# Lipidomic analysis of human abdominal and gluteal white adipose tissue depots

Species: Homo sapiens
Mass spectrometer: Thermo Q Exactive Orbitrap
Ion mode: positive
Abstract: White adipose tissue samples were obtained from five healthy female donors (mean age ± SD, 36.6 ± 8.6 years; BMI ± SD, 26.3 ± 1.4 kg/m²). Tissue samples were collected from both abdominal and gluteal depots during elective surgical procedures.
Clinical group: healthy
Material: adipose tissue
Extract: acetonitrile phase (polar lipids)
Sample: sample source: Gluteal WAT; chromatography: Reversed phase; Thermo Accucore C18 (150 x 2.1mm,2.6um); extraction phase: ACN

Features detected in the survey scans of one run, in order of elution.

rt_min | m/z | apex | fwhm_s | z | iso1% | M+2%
11.78 | 279.181 | 6.2e4 | 22 | - | - | -
11.83 | 844.608 | 2.1e5 | 13 | 1 | 59 | -
11.83 | 759.610 | 9.0e4 | 13 | - | - | -
11.83 | 724.968 | 7.3e4 | 30 | - | - | -
11.83 | 502.411 | 6.9e4 | 19 | - | - | -
11.87 | 834.599 | 4.5e5 | 19 | 1 | 53 | -
11.87 | 772.544 | 1.8e5 | 62 | - | - | -
11.87 | 521.659 | 1.2e5 | 213 | - | - | -
11.87 | 417.302 | 9.4e4 | 398 | - | - | -
11.87 | 446.889 | 6.5e4 | 19 | - | - | -
11.87 | 391.108 | 6.4e4 | 24 | - | - | -
11.91 | 575.492 | 3.9e5 | 13 | - | - | -
11.91 | 816.592 | 3.8e5 | 16 | 1 | 56 | -
11.91 | 834.560 | 2.1e5 | 19 | 1 | 51 | -
11.91 | 568.579 | 1.9e5 | 11 | - | - | -
11.91 | 797.655 | 1.5e5 | 32 | - | - | -
11.91 | 823.640 | 1.1e5 | 27 | - | - | -
11.91 | 822.757 | 8.3e4 | 38 | - | - | -
11.96 | 700.575 | 9.9e4 | 22 | - | - | -
11.96 | 424.203 | 6.7e4 | 35 | - | - | -
12.01 | 824.617 | 2.1e5 | 16 | 1 | 53 | -
12.01 | 324.218 | 1.3e5 | 603 | - | - | -
12.01 | 426.843 | 9.0e4 | 435 | - | - | -
12.01 | 328.249 | 8.4e4 | 1153 | - | - | -
12.01 | 363.294 | 8.2e4 | 294 | - | - | -
12.01 | 479.263 | 7.1e4 | 19 | - | - | -
12.01 | 478.845 | 6.8e4 | 11 | - | - | -
12.05 | 490.427 | 8.5e4 | 56 | - | - | -
12.05 | 734.626 | 8.3e4 | 11 | - | - | -
12.05 | 385.874 | 6.6e4 | 13 | - | - | -
12.05 | 546.833 | 6.2e4 | 13 | - | - | -
12.09 | 1146.329 | 3.0e5 | 11 | 1 | 110 | -
12.09 | 372.137 | 9.7e4 | 374 | - | - | -
12.09 | 770.853 | 7.4e4 | 27 | - | - | -
12.09 | 615.958 | 6.9e4 | 70 | - | - | -
12.09 | 719.854 | 6.5e4 | 16 | - | - | -
12.14 | 818.595 | 3.2e5 | 19 | 1 | 61 | -
12.14 | 772.521 | 2.6e5 | 11 | - | - | -
12.14 | 675.519 | 1.9e5 | 24 | - | - | -
12.14 | 670.564 | 1.7e5 | 51 | - | - | -
12.14 | 660.558 | 1.0e5 | 11 | - | - | -
12.14 | 665.513 | 8.3e4 | 13 | - | - | -
12.14 | 516.391 | 5.8e4 | 11 | - | - | -
12.18 | 745.624 | 3.8e5 | 13 | - | - | -
12.18 | 666.641 | 2.0e5 | 16 | 1 | 45 | -
12.18 | 352.247 | 1.2e5 | 684 | - | - | -
12.18 | 960.707 | 1.0e5 | 11 | - | - | -
12.18 | 696.580 | 9.7e4 | 19 | - | - | -
12.18 | 483.342 | 9.0e4 | 114 | - | - | -
12.18 | 400.182 | 8.7e4 | 218 | - | - | -
12.18 | 457.274 | 8.2e4 | 355 | - | - | -
12.18 | 359.206 | 7.9e4 | 411 | - | - | -
12.18 | 363.229 | 7.0e4 | 21 | - | - | -
12.18 | 257.100 | 6.8e4 | 19 | - | - | -
12.18 | 549.919 | 6.2e4 | 22 | - | - | -
12.18 | 300.218 | 5.9e4 | 38 | - | - | -
12.23 | 838.634 | 4.8e5 | 19 | 1 | 59 | -
12.23 | 864.511 | 4.0e5 | 13 | - | - | -
12.23 | 563.466 | 3.7e5 | 11 | - | - | -
12.23 | 744.172 | 3.0e5 | 16 | 1 | 71 | 52
12.23 | 584.526 | 2.9e5 | 16 | 1 | 39 | -
12.23 | 814.496 | 2.1e5 | 13 | - | - | -
12.23 | 932.499 | 1.9e5 | 13 | - | - | -
12.23 | 696.652 | 1.3e5 | 16 | - | - | -
12.23 | 701.534 | 1.3e5 | 13 | - | - | -
12.23 | 464.375 | 1.1e5 | 210 | - | - | -
12.23 | 565.389 | 8.0e4 | 11 | - | - | -
12.23 | 527.405 | 7.9e4 | 27 | - | - | -
12.23 | 781.983 | 7.5e4 | 111 | 2 | 89 | -
12.23 | 505.391 | 7.1e4 | 43 | - | - | -
12.27 | 800.617 | 5.2e5 | 22 | 1 | 54 | -
12.27 | 966.697 | 1.8e5 | 11 | - | - | -
12.27 | 502.411 | 8.2e4 | 27 | - | - | -
12.27 | 404.302 | 8.1e4 | 89 | - | - | -
12.27 | 314.278 | 5.8e4 | 27 | - | - | -
12.32 | 676.527 | 1.5e5 | 19 | - | - | -
12.32 | 551.552 | 1.1e5 | 14 | - | - | -
12.32 | 659.485 | 8.8e4 | 97 | - | - | -
12.32 | 312.254 | 7.6e4 | 585 | - | - | -
12.32 | 270.280 | 6.2e4 | 54 | - | - | -
12.36 | 306.853 | 8.5e4 | 125 | - | - | -
12.36 | 356.910 | 8.2e4 | 318 | - | - | -
12.36 | 268.199 | 6.2e4 | 22 | - | - | -
12.45 | 732.591 | 1.8e5 | 25 | 1 | 48 | -
12.45 | 464.896 | 6.5e4 | 30 | - | - | -
12.50 | 600.521 | 4.0e5 | 41 | 1 | 45 | -
12.50 | 605.477 | 3.5e5 | 27 | 1 | 41 | -
12.50 | 796.587 | 2.9e5 | 11 | 1 | 49 | -
12.50 | 626.537 | 2.2e5 | 22 | 1 | 48 | -
12.50 | 631.493 | 2.0e5 | 17 | - | - | -
12.50 | 574.542 | 1.3e5 | 11 | - | - | -
12.50 | 621.452 | 8.6e4 | 22 | - | - | -
12.50 | 408.920 | 6.4e4 | 33 | - | - | -
12.54 | 772.521 | 3.5e5 | 11 | 1 | 52 | -
12.54 | 934.811 | 1.5e5 | 11 | - | - | -
12.54 | 840.512 | 1.3e5 | 11 | - | - | -
12.54 | 531.410 | 6.9e4 | 629 | - | - | -
12.54 | 370.296 | 6.4e4 | 52 | - | - | -
12.59 | 716.561 | 3.3e5 | 22 | - | - | -
12.59 | 939.765 | 2.6e5 | 11 | 1 | 63 | -
12.59 | 521.993 | 9.2e4 | 135 | - | - | -
12.64 | 385.874 | 6.9e4 | 302 | - | - | -
12.64 | 299.222 | 5.7e4 | 36 | - | - | -
12.68 | 788.558 | 1.6e5 | 19 | - | - | -
12.68 | 772.587 | 1.2e5 | 41 | 1 | 68 | -
12.73 | 878.588 | 3.4e5 | 19 | 1 | 52 | -
12.73 | 778.576 | 2.0e5 | 11 | - | - | -
12.73 | 551.553 | 1.9e5 | 13 | - | - | -
12.73 | 964.679 | 1.8e5 | 11 | - | - | -
12.73 | 424.898 | 9.7e4 | 310 | - | - | -
12.73 | 895.578 | 9.0e4 | 11 | - | - | -
12.73 | 826.575 | 7.6e4 | 13 | - | - | -
12.77 | 946.576 | 1.0e5 | 13 | - | - | -
12.77 | 374.064 | 6.8e4 | 92 | - | - | -
12.77 | 298.246 | 6.7e4 | 73 | - | - | -
12.82 | 776.558 | 1.7e5 | 11 | - | - | -
12.82 | 689.534 | 1.1e5 | 65 | 1 | 69 | -
12.82 | 684.579 | 9.7e4 | 46 | - | - | -
12.82 | 798.540 | 8.3e4 | 11 | - | - | -
12.86 | 922.292 | 4.7e5 | 14 | 1 | 85 | 83
12.91 | 371.328 | 6.8e4 | 116 | - | - | -
12.91 | 502.412 | 6.5e4 | 450 | - | - | -
12.91 | 459.303 | 6.5e4 | 76 | - | - | -
12.91 | 505.391 | 6.1e4 | 59 | - | - | -
12.91 | 822.637 | 5.9e4 | 22 | - | - | -
12.95 | 858.522 | 2.1e5 | 14 | - | - | -
12.95 | 609.594 | 1.4e5 | 11 | - | - | -
12.95 | 945.712 | 1.1e5 | 19 | - | - | -
12.95 | 849.608 | 9.4e4 | 11 | - | - | -
12.95 | 773.549 | 6.9e4 | 365 | - | - | -
13.00 | 717.565 | 2.2e5 | 19 | - | - | -
13.00 | 875.625 | 1.6e5 | 21 | - | - | -
13.00 | 712.611 | 8.8e4 | 95 | - | - | -
13.04 | 918.697 | 4.2e5 | 11 | 1 | 58 | -
13.04 | 526.865 | 8.1e4 | 278 | - | - | -
13.09 | 714.590 | 1.6e5 | 16 | - | - | -
13.09 | 614.537 | 1.4e5 | 27 | - | - | -
13.09 | 619.493 | 1.1e5 | 32 | - | - | -
13.13 | 475.416 | 3.8e5 | 13 | - | - | -
13.13 | 419.353 | 1.3e5 | 11 | - | - | -
13.13 | 306.243 | 7.0e4 | 57 | - | - | -
13.18 | 780.592 | 5.1e5 | 13 | 1 | 41 | -
13.18 | 776.618 | 1.1e5 | 27 | - | - | -
13.18 | 562.521 | 9.0e4 | 11 | - | - | -
13.18 | 593.946 | 7.6e4 | 114 | - | - | -
13.18 | 659.985 | 6.5e4 | 41 | - | - | -
13.18 | 453.863 | 5.6e4 | 30 | - | - | -
13.18 | 475.311 | 5.5e4 | 19 | - | - | -
13.22 | 368.884 | 1.9e5 | 422 | - | - | -
13.22 | 831.697 | 1.5e5 | 16 | 1 | 55 | -
13.22 | 821.654 | 9.3e4 | 14 | - | - | -
13.22 | 363.229 | 6.2e4 | 27 | - | - | -
13.26 | 530.516 | 8.3e4 | 11 | - | - | -
13.26 | 376.271 | 6.2e4 | 19 | - | - | -
13.31 | 300.896 | 2.5e5 | 496 | - | - | -
13.31 | 358.855 | 1.0e5 | 417 | - | - | -
13.31 | 825.689 | 9.4e4 | 22 | - | - | -
13.31 | 944.712 | 8.2e4 | 11 | - | - | -
13.31 | 728.608 | 5.2e4 | 16 | - | - | -
13.31 | 848.771 | 5.2e4 | 16 | - | - | -
13.36 | 494.831 | 7.1e4 | 307 | - | - | -
13.36 | 850.672 | 6.8e4 | 19 | - | - | -
13.40 | 986.724 | 4.9e5 | 11 | 1 | 66 | -
13.40 | 846.624 | 2.4e5 | 16 | 1 | 51 | -
13.40 | 936.708 | 1.2e5 | 11 | - | - | -
13.40 | 756.593 | 1.2e5 | 27 | - | - | -
13.40 | 637.972 | 6.4e4 | 35 | - | - | -
13.40 | 340.932 | 6.1e4 | 35 | - | - | -
13.40 | 427.848 | 5.8e4 | 24 | - | - | -
13.49 | 818.191 | 1.6e5 | 19 | 1 | 61 | 61
13.49 | 802.635 | 1.6e5 | 22 | - | - | -
13.49 | 436.872 | 1.5e5 | 430 | - | - | -
13.49 | 756.637 | 1.1e5 | 19 | - | - | -
13.49 | 290.867 | 1.1e5 | 443 | - | - | -
13.49 | 439.873 | 6.1e4 | 46 | - | - | -
13.54 | 638.574 | 4.5e5 | 13 | 1 | 43 | -
13.54 | 603.524 | 4.5e5 | 11 | 1 | 38 | -
13.54 | 643.529 | 4.3e5 | 13 | 1 | 45 | -
13.54 | 596.611 | 2.7e5 | 11 | - | - | -
13.54 | 816.570 | 8.7e4 | 424 | - | - | -
13.58 | 698.595 | 1.5e5 | 41 | 1 | 43 | -
13.58 | 339.290 | 1.1e5 | 221 | - | - | -
13.58 | 782.487 | 7.3e4 | 22 | - | - | -
13.58 | 703.511 | 6.7e4 | 22 | - | - | -
13.63 | 1108.776 | 4.1e5 | 14 | 1 | 65 | -
13.63 | 1130.757 | 1.6e5 | 11 | - | - | -
13.63 | 526.363 | 1.4e5 | 337 | - | - | -
13.63 | 351.244 | 6.6e4 | 54 | - | - | -
13.63 | 615.959 | 6.6e4 | 22 | - | - | -
13.63 | 372.167 | 5.5e4 | 49 | - | - | -
13.67 | 612.558 | 5.2e5 | 16 | 1 | 47 | -
13.67 | 752.559 | 4.9e5 | 14 | 1 | 46 | -
13.67 | 780.592 | 3.2e5 | 13 | 1 | 51 | -
13.67 | 962.723 | 2.3e5 | 11 | - | - | -
13.67 | 805.681 | 9.4e4 | 16 | - | - | -
13.67 | 371.328 | 6.2e4 | 99 | - | - | -
13.72 | 821.653 | 3.0e5 | 24 | 1 | 57 | -
13.72 | 774.542 | 2.6e5 | 14 | - | - | -
13.72 | 795.640 | 2.0e5 | 19 | 1 | 41 | -
13.72 | 824.656 | 6.9e4 | 19 | - | - | -
13.72 | 285.299 | 5.3e4 | 52 | - | - | -
13.76 | 299.063 | 1.2e5 | 14 | - | - | -
13.76 | 572.849 | 8.5e4 | 350 | - | - | -
13.76 | 372.067 | 6.9e4 | 318 | - | - | -
13.76 | 848.772 | 6.1e4 | 24 | - | - | -
13.76 | 551.504 | 5.8e4 | 19 | - | - | -
13.81 | 591.498 | 2.5e5 | 16 | - | - | -
13.81 | 654.569 | 1.7e5 | 54 | 1 | 43 | -
13.81 | 659.522 | 1.1e5 | 41 | - | - | -
13.81 | 775.640 | 8.0e4 | 19 | - | - | -
13.81 | 659.484 | 7.7e4 | 24 | - | - | -
13.81 | 527.406 | 7.3e4 | 140 | - | - | -
13.81 | 432.333 | 5.7e4 | 76 | - | - | -
13.81 | 362.291 | 5.6e4 | 156 | - | - | -
13.81 | 453.863 | 5.3e4 | 33 | - | - | -
13.85 | 628.553 | 4.2e5 | 30 | 1 | 45 | -
13.85 | 633.509 | 2.8e5 | 22 | 1 | 39 | -
13.85 | 592.543 | 5.7e4 | 30 | - | - | -
13.90 | 997.313 | 2.6e5 | 11 | 1 | 88 | -
13.90 | 996.312 | 2.5e5 | 11 | - | - | -
13.90 | 787.843 | 5.9e4 | 19 | - | - | -
13.90 | 484.317 | 5.3e4 | 16 | - | - | -
13.90 | 421.336 | 5.0e4 | 24 | - | - | -
13.95 | 903.657 | 1.8e5 | 21 | 1 | 49 | -
13.95 | 748.623 | 1.6e5 | 27 | 1 | 46 | -
13.95 | 774.634 | 1.4e5 | 24 | - | - | -
13.99 | 640.836 | 5.5e4 | 24 | - | - | -
13.99 | 640.395 | 5.4e4 | 19 | - | - | -
14.03 | 946.724 | 3.8e5 | 13 | 1 | 55 | -
14.03 | 646.616 | 3.0e5 | 13 | - | - | -
14.03 | 668.598 | 2.8e5 | 13 | - | - | -
14.03 | 968.704 | 1.2e5 | 11 | - | - | -
14.03 | 270.215 | 6.9e4 | 117 | - | - | -
14.03 | 341.233 | 5.7e4 | 68 | - | - | -
14.08 | 970.729 | 4.8e5 | 11 | 1 | 59 | 26
14.08 | 726.626 | 9.0e4 | 79 | - | - | -
14.08 | 571.933 | 6.6e4 | 43 | - | - | -
14.12 | 920.713 | 1.9e5 | 11 | - | - | -
14.12 | 792.673 | 1.0e5 | 16 | - | - | -
14.17 | 816.649 | 2.1e5 | 35 | 1 | 49 | -
14.17 | 797.628 | 1.3e5 | 27 | - | - | -
14.17 | 427.848 | 5.9e4 | 32 | - | - | -
14.22 | 725.471 | 7.5e4 | 296 | - | - | -
14.22 | 781.984 | 6.6e4 | 19 | - | - | -
14.22 | 363.253 | 4.7e4 | 13 | - | - | -
14.26 | 766.657 | 1.1e5 | 22 | - | - | -
14.26 | 521.994 | 7.3e4 | 83 | - | - | -
14.26 | 497.426 | 5.1e4 | 33 | - | - | -
14.31 | 827.702 | 4.6e5 | 32 | 1 | 51 | 17
14.31 | 615.959 | 7.3e4 | 124 | - | - | -
14.31 | 261.093 | 6.4e4 | 417 | - | - | -
14.31 | 306.243 | 6.0e4 | 124 | - | - | -
14.31 | 283.227 | 5.9e4 | 87 | - | - | -
14.35 | 774.606 | 1.2e5 | 19 | - | - | -
14.35 | 791.637 | 7.0e4 | 14 | - | - | -
14.40 | 877.640 | 4.6e5 | 22 | 1 | 53 | -
14.40 | 701.411 | 2.0e5 | 19 | 1 | 54 | -
14.40 | 945.627 | 1.8e5 | 19 | 1 | 56 | -
14.40 | 343.132 | 1.5e5 | 1032 | - | - | -
14.40 | 894.631 | 1.4e5 | 16 | - | - | -
14.40 | 740.642 | 1.2e5 | 24 | 1 | 48 | -
14.40 | 681.422 | 1.1e5 | 16 | 1 | 62 | -
14.40 | 1013.614 | 8.9e4 | 19 | - | - | -
14.40 | 680.584 | 8.0e4 | 27 | - | - | -
14.40 | 459.303 | 7.3e4 | 201 | - | - | -
14.40 | 374.064 | 6.3e4 | 151 | - | - | -
14.44 | 620.600 | 2.9e5 | 13 | 1 | 40 | -
14.44 | 642.584 | 2.2e5 | 11 | - | - | -
14.44 | 787.732 | 1.0e5 | 16 | - | - | -
14.44 | 317.116 | 9.1e4 | 952 | - | - | -
14.44 | 351.244 | 8.9e4 | 97 | - | - | -
14.44 | 867.610 | 8.5e4 | 16 | - | - | -
14.44 | 365.278 | 7.9e4 | 75 | - | - | -
14.44 | 659.484 | 7.8e4 | 48 | - | - | -
14.44 | 294.241 | 6.4e4 | 62 | - | - | -
14.44 | 505.391 | 6.1e4 | 32 | - | - | -
14.44 | 363.228 | 6.0e4 | 13 | - | - | -
14.44 | 293.174 | 6.0e4 | 27 | - | - | -
14.44 | 476.309 | 5.7e4 | 54 | - | - | -
14.44 | 550.419 | 5.7e4 | 68 | - | - | -
14.44 | 453.399 | 5.4e4 | 38 | - | - | -
14.49 | 363.253 | 5.4e4 | 16 | - | - | -
14.58 | 782.583 | 1.7e5 | 11 | - | - | -
14.58 | 257.100 | 6.8e4 | 113 | - | - | -
14.62 | 784.668 | 3.1e5 | 13 | - | - | -
14.62 | 806.650 | 2.3e5 | 13 | - | - | -
14.62 | 765.558 | 1.2e5 | 11 | - | - | -
14.62 | 271.190 | 4.8e4 | 16 | - | - | -
14.66 | 371.102 | 5.8e4 | 61 | - | - | -
14.75 | 781.984 | 6.1e4 | 32 | - | - | -
14.75 | 616.052 | 5.9e4 | 56 | - | - | -
14.75 | 505.391 | 5.6e4 | 13 | - | - | -
14.75 | 306.853 | 5.1e4 | 19 | - | - | -
14.80 | 272.945 | 1.2e5 | 625 | - | - | -
14.80 | 541.452 | 6.1e4 | 45 | - | - | -
14.80 | 576.537 | 5.8e4 | 21 | - | - | -
14.80 | 283.227 | 5.2e4 | 64 | - | - | -
14.84 | 1070.331 | 1.2e5 | 11 | 1 | 102 | -
14.84 | 504.861 | 1.0e5 | 382 | - | - | -
14.84 | 298.246 | 5.6e4 | 35 | - | - | -
14.84 | 640.836 | 5.3e4 | 45 | - | - | -
14.84 | 307.191 | 4.8e4 | 35 | - | - | -
14.84 | 492.886 | 4.7e4 | 27 | - | - | -
14.89 | 1136.806 | 2.2e5 | 13 | 1 | 59 | -
14.89 | 475.311 | 5.9e4 | 115 | - | - | -
14.89 | 782.487 | 5.8e4 | 29 | - | - | -
14.89 | 427.247 | 5.0e4 | 62 | - | - | -
14.93 | 365.106 | 2.9e5 | 1283 | - | - | -
14.93 | 670.564 | 5.3e4 | 254 | - | - | -
14.97 | 880.761 | 5.7e4 | 37 | - | - | -
14.97 | 878.818 | 5.2e4 | 24 | - | - | -
15.02 | 483.983 | 1.2e5 | 361 | - | - | -
15.02 | 758.608 | 9.4e4 | 16 | - | - | -
15.02 | 330.009 | 6.4e4 | 56 | - | - | -
15.11 | 638.658 | 4.5e5 | 13 | 1 | 49 | -
15.11 | 631.556 | 1.3e5 | 11 | - | - | -
15.11 | 640.589 | 5.3e4 | 11 | - | - | -
15.11 | 453.863 | 5.2e4 | 11 | - | - | -
15.15 | 823.669 | 5.2e5 | 27 | 1 | 51 | 16
15.15 | 661.540 | 1.1e5 | 35 | - | - | -
15.15 | 891.657 | 9.7e4 | 21 | - | - | -
15.20 | 396.908 | 5.3e4 | 72 | - | - | -
15.24 | 619.529 | 1.9e5 | 13 | - | - | -
15.24 | 665.552 | 1.6e5 | 11 | - | - | -
15.24 | 614.574 | 8.1e4 | 13 | - | - | -
15.24 | 375.323 | 4.8e4 | 27 | - | - | -
15.33 | 483.648 | 1.3e5 | 377 | - | - | -
15.33 | 592.543 | 5.4e4 | 56 | - | - | -
15.38 | 648.631 | 1.1e5 | 24 | - | - | -
15.38 | 571.933 | 5.0e4 | 14 | - | - | -
15.38 | 453.167 | 4.8e4 | 22 | - | - | -
15.38 | 328.257 | 4.5e4 | 30 | - | - | -
15.38 | 306.853 | 4.5e4 | 24 | - | - | -
15.42 | 724.968 | 1.0e5 | 328 | - | - | -
15.42 | 708.615 | 9.5e4 | 24 | - | - | -
15.42 | 713.572 | 7.9e4 | 13 | - | - | -
15.42 | 446.349 | 5.0e4 | 32 | - | - | -
15.47 | 505.391 | 5.0e4 | 32 | - | - | -
15.47 | 893.802 | 4.9e4 | 14 | - | - | -
15.47 | 479.108 | 4.8e4 | 22 | - | - | -
15.47 | 476.908 | 4.3e4 | 16 | - | - | -
15.51 | 682.601 | 2.0e5 | 59 | 1 | 40 | -
15.51 | 537.573 | 1.8e5 | 14 | - | - | -
15.51 | 360.151 | 6.4e4 | 250 | - | - | -
15.51 | 287.222 | 5.1e4 | 62 | - | - | -
15.56 | 687.555 | 8.7e4 | 30 | - | - | -
15.56 | 562.819 | 5.0e4 | 19 | - | - | -
15.56 | 341.269 | 4.5e4 | 22 | - | - | -
15.60 | 575.127 | 4.9e4 | 30 | - | - | -
15.60 | 325.238 | 4.7e4 | 43 | - | - | -
15.65 | 298.246 | 5.5e4 | 254 | - | - | -
15.65 | 773.625 | 5.5e4 | 16 | - | - | -
15.65 | 507.861 | 4.9e4 | 27 | - | - | -
15.69 | 483.343 | 6.7e4 | 151 | - | - | -
15.69 | 307.191 | 4.9e4 | 83 | - | - | -
15.74 | 656.584 | 2.5e5 | 65 | 1 | 49 | -
15.74 | 787.540 | 1.9e5 | 11 | - | - | -
15.74 | 782.585 | 1.8e5 | 11 | - | - | -
15.74 | 372.167 | 6.6e4 | 230 | - | - | -
15.74 | 389.255 | 6.4e4 | 57 | - | - | -
15.74 | 541.452 | 4.7e4 | 24 | - | - | -
15.78 | 648.631 | 2.0e5 | 14 | - | - | -
15.78 | 670.614 | 1.8e5 | 11 | - | - | -
15.78 | 644.597 | 1.5e5 | 14 | - | - | -
15.78 | 905.670 | 1.0e5 | 24 | - | - | -
15.78 | 692.657 | 8.3e4 | 11 | - | - | -
15.78 | 293.174 | 5.3e4 | 124 | - | - | -
15.83 | 622.615 | 1.4e5 | 11 | - | - | -
15.83 | 578.041 | 4.9e4 | 19 | - | - | -
15.83 | 252.051 | 4.8e4 | 38 | - | - | -
15.83 | 453.863 | 4.7e4 | 46 | - | - | -
15.87 | 812.701 | 1.1e5 | 16 | - | - | -
15.87 | 753.615 | 6.0e4 | 48 | - | - | -
15.87 | 365.278 | 5.8e4 | 156 | - | - | -
15.92 | 300.218 | 5.2e4 | 89 | - | - | -
15.92 | 754.620 | 5.2e4 | 30 | - | - | -
15.92 | 470.334 | 5.2e4 | 86 | - | - | -
15.96 | 460.925 | 4.8e4 | 24 | - | - | -
15.96 | 659.517 | 4.5e4 | 27 | - | - | -
16.01 | 761.222 | 6.3e4 | 94 | - | - | -
16.01 | 396.908 | 6.0e4 | 190 | - | - | -
16.01 | 479.108 | 5.2e4 | 19 | - | - | -
16.01 | 446.349 | 4.7e4 | 30 | - | - | -
16.10 | 356.390 | 6.0e4 | 214 | - | - | -
16.10 | 427.247 | 5.1e4 | 48 | - | - | -
16.10 | 269.175 | 4.7e4 | 54 | - | - | -
16.14 | 829.718 | 2.4e5 | 43 | 1 | 59 | -
16.14 | 880.761 | 6.6e4 | 243 | - | - | -
16.14 | 582.864 | 6.2e4 | 35 | - | - | -
16.14 | 616.052 | 6.0e4 | 56 | - | - | -
16.14 | 593.946 | 5.4e4 | 40 | - | - | -
16.14 | 255.979 | 4.6e4 | 13 | - | - | -
16.14 | 672.527 | 4.4e4 | 22 | - | - | -
16.23 | 521.993 | 6.8e4 | 56 | - | - | -
16.23 | 267.159 | 5.5e4 | 91 | - | - | -
16.37 | 351.244 | 6.2e4 | 64 | - | - | -
16.37 | 375.323 | 5.4e4 | 46 | - | - | -
16.37 | 532.883 | 4.8e4 | 35 | - | - | -
16.41 | 878.745 | 6.7e4 | 89 | - | - | -
16.41 | 409.273 | 5.2e4 | 86 | - | - | -
